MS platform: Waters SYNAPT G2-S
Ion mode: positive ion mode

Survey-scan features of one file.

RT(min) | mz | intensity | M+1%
8.18 | 385.150 | 4.7e2 | -
8.20 | 317.170 | 1.7e3 | -
8.20 | 342.118 | 1.2e3 | -
8.20 | 195.044 | 1.2e3 | -
8.20 | 542.256 | 8.8e2 | -
8.20 | 318.170 | 6.4e2 | -
8.20 | 148.060 | 6.2e2 | -
8.20 | 315.083 | 5.6e2 | -
8.20 | 275.161 | 5.2e2 | -
8.22 | 171.077 | 1.2e3 | -
8.22 | 351.176 | 1.1e3 | -
8.22 | 211.144 | 7.2e2 | -
8.22 | 347.155 | 6.5e2 | -
8.22 | 292.102 | 5.8e2 | -
8.22 | 272.171 | 4.8e2 | -
8.23 | 302.054 | 2.2e3 | -
8.23 | 319.160 | 1.8e3 | -
8.23 | 271.060 | 1.2e3 | -
8.23 | 447.092 | 1.2e3 | 26
8.23 | 340.008 | 4.8e2 | -
8.25 | 258.097 | 1.0e3 | -
8.25 | 352.184 | 6.9e2 | -
8.25 | 232.101 | 5.5e2 | -
8.25 | 342.202 | 5.5e2 | -
8.25 | 276.107 | 5.3e2 | -
8.25 | 325.139 | 5.3e2 | -
8.25 | 339.153 | 5.2e2 | -
8.25 | 143.081 | 5.0e2 | -
8.27 | 786.362 | 7.5e2 | -
8.27 | 343.171 | 5.2e2 | -
8.28 | 157.061 | 2.6e3 | -
8.28 | 217.070 | 1.5e3 | -
8.28 | 179.070 | 1.5e3 | -
8.28 | 333.166 | 9.7e2 | -
8.28 | 387.223 | 8.7e2 | -
8.28 | 197.081 | 7.1e2 | -
8.28 | 180.075 | 6.9e2 | -
8.28 | 388.219 | 6.0e2 | -
8.28 | 115.039 | 4.9e2 | -
8.28 | 314.172 | 4.9e2 | -
8.30 | 199.060 | 2.3e3 | -
8.30 | 156.077 | 1.5e3 | -
8.30 | 129.066 | 8.6e2 | -
8.30 | 203.055 | 5.8e2 | -
8.30 | 180.102 | 5.2e2 | -
8.30 | 209.103 | 5.2e2 | -
8.32 | 110.071 | 2.1e3 | -
8.32 | 323.126 | 8.8e2 | -
8.32 | 328.186 | 6.9e2 | -
8.32 | 309.144 | 6.5e2 | -
8.32 | 687.192 | 6.3e2 | -
8.32 | 164.081 | 6.2e2 | -
8.32 | 181.108 | 5.5e2 | -
8.34 | 244.165 | 4.8e2 | -
8.34 | 279.092 | 4.7e2 | -
8.34 | 281.109 | 4.7e2 | -
8.36 | 311.123 | 1.6e3 | -
8.36 | 455.116 | 1.3e3 | 18
8.36 | 166.086 | 1.1e3 | -
8.36 | 439.142 | 9.4e2 | -
8.36 | 237.134 | 8.9e2 | -
8.36 | 163.060 | 8.9e2 | -
8.36 | 622.844 | 7.6e2 | -
8.36 | 281.124 | 6.7e2 | -
8.36 | 122.071 | 6.4e2 | -
8.36 | 233.114 | 6.1e2 | -
8.36 | 255.107 | 5.8e2 | -
8.36 | 426.222 | 5.7e2 | -
8.38 | 223.119 | 2.2e3 | -
8.38 | 384.150 | 2.2e3 | 14
8.38 | 267.109 | 6.6e2 | -
8.38 | 198.037 | 5.1e2 | -
8.40 | 162.112 | 2.0e3 | 15
8.40 | 376.197 | 1.4e3 | -
8.40 | 329.061 | 8.6e2 | -
8.40 | 343.062 | 7.3e2 | -
8.40 | 295.104 | 5.0e2 | -
8.40 | 247.129 | 4.7e2 | -
8.42 | 140.034 | 2.0e3 | -
8.42 | 543.130 | 1.9e3 | 22
8.42 | 347.072 | 1.6e3 | -
8.42 | 527.156 | 1.6e3 | 21
8.42 | 410.166 | 1.5e3 | -
8.42 | 473.176 | 1.3e3 | -
8.42 | 307.158 | 1.0e3 | -
8.42 | 127.039 | 7.8e2 | -
8.42 | 132.077 | 7.3e2 | -
8.42 | 256.092 | 7.1e2 | -
8.42 | 268.300 | 6.8e2 | -
8.42 | 368.180 | 5.8e2 | -
8.42 | 258.147 | 5.5e2 | -
8.42 | 302.136 | 5.2e2 | -
8.43 | 355.073 | 2.2e3 | 14
8.43 | 240.086 | 1.6e3 | 23
8.43 | 325.113 | 1.5e3 | -
8.43 | 122.023 | 1.1e3 | -
8.43 | 134.044 | 1.0e3 | -
8.43 | 323.159 | 8.1e2 | 21
8.43 | 258.144 | 5.8e2 | -
8.43 | 252.054 | 5.6e2 | -
